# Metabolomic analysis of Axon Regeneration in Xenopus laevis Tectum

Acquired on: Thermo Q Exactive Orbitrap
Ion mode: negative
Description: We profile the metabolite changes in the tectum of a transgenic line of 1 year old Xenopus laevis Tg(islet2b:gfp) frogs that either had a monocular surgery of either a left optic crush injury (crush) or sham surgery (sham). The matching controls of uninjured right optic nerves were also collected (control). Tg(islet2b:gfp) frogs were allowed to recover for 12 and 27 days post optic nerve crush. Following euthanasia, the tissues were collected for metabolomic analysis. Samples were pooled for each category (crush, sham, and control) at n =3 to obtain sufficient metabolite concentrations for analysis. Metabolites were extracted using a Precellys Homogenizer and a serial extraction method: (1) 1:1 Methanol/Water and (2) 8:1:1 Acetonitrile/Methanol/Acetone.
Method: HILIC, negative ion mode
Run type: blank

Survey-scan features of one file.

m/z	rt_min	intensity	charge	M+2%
789.499	12.33	8.5e2	-	-
306.919	12.33	8.4e2	-	-
178.904	12.33	8.2e2	-	-
92.007	12.33	8.0e2	-	-
253.827	12.33	6.1e2	-	-
120.927	12.33	3.8e2	-	-
87.722	12.38	8.6e2	-	-
105.018	12.41	2.1e4	-	-
91.001	12.41	4.5e3	-	-
441.412	12.46	5.7e2	-	-
70.613	12.46	3.1e2	-	-
190.928	12.49	1.2e4	-	-
166.832	12.49	1.1e4	-	-
193.815	12.49	8.6e3	-	-
127.000	12.49	8.0e3	-	-
180.899	12.49	7.2e3	-	-
188.971	12.49	4.7e3	-	-
188.897	12.49	4.6e3	-	-
126.935	12.49	2.6e3	-	-
134.894	12.49	1.8e3	-	-
231.932	12.49	1.1e3	-	-
90.994	12.53	7.2e2	-	-
94.989	12.58	3.9e3	-	-
82.971	12.61	1.5e4	-	-
92.927	12.61	4.6e3	-	-
161.842	12.63	2.2e4	-	-
190.928	12.63	2.1e4	-	-
170.870	12.63	2.0e4	-	-
163.839	12.63	1.8e4	-	-
128.959	12.63	1.6e4	-	-
204.944	12.63	1.5e4	-	-
127.000	12.63	1.4e4	-	-
136.861	12.63	1.3e4	-	-
172.867	12.63	1.2e4	-	-
248.961	12.63	1.1e4	-	-
174.955	12.63	1.0e4	-	-
184.886	12.63	8.8e3	-	-
119.034	12.63	8.7e3	-	-
259.816	12.63	8.6e3	-	-
155.873	12.63	7.9e3	-	-
209.833	12.63	7.9e3	-	-
214.135	12.63	7.8e3	-	-
381.160	12.63	7.5e3	-	-
186.103	12.63	7.4e3	-	-
223.849	12.63	7.3e3	-	-
159.844	12.63	7.0e3	-	-
194.915	12.63	6.8e3	-	-
200.119	12.63	6.2e3	-	-
191.855	12.63	6.1e3	-	-
441.682	12.63	5.4e3	-	-
194.988	12.63	5.2e3	-	-
316.948	12.63	5.0e3	-	-
262.976	12.63	5.0e3	-	-
170.943	12.63	4.9e3	-	-
236.087	12.63	4.7e3	-	-
186.883	12.63	4.6e3	-	-
203.799	12.63	4.4e3	-	-
179.902	12.63	4.3e3	-	-
177.844	12.63	4.2e3	-	-
129.975	12.63	4.1e3	-	-
140.912	12.63	4.0e3	-	-
206.944	12.63	3.7e3	-	-
169.873	12.63	3.6e3	-	-
222.080	12.63	3.4e3	-	-
250.112	12.63	3.3e3	-	-
330.964	12.63	3.1e3	-	-
196.947	12.63	3.0e3	-	-
192.928	12.63	2.8e3	-	-
179.841	12.63	2.7e3	-	-
125.899	12.63	2.4e3	-	-
157.862	12.63	2.3e3	-	-
264.935	12.63	2.1e3	-	-
118.930	12.63	2.1e3	-	-
80.973	12.63	2.0e3	-	-
270.065	12.63	1.7e3	-	-
114.989	12.63	1.7e3	-	-
88.003	12.63	1.4e3	-	-
87.727	12.63	1.3e3	-	-
993.279	12.63	1.0e3	-	-
229.884	12.63	9.2e2	-	-
87.729	12.69	6.9e2	-	-
87.731	12.74	4.8e2	-	-
189.858	12.76	1.9e4	-	-
127.000	12.76	1.2e4	-	-
136.861	12.76	9.4e3	-	-
248.961	12.76	9.0e3	-	-
198.808	12.76	7.8e3	-	-
204.944	12.76	7.8e3	-	-
184.886	12.76	6.2e3	-	-
119.034	12.76	5.2e3	-	-
135.970	12.76	4.8e3	-	-
138.859	12.76	4.6e3	-	-
155.873	12.76	4.5e3	-	-
186.883	12.76	4.4e3	-	-
148.007	12.76	4.2e3	-	-
316.948	12.76	4.1e3	-	-
203.947	12.76	3.6e3	-	-
330.964	12.76	3.4e3	-	-
140.912	12.76	3.0e3	-	-
188.897	12.76	2.7e3	-	-
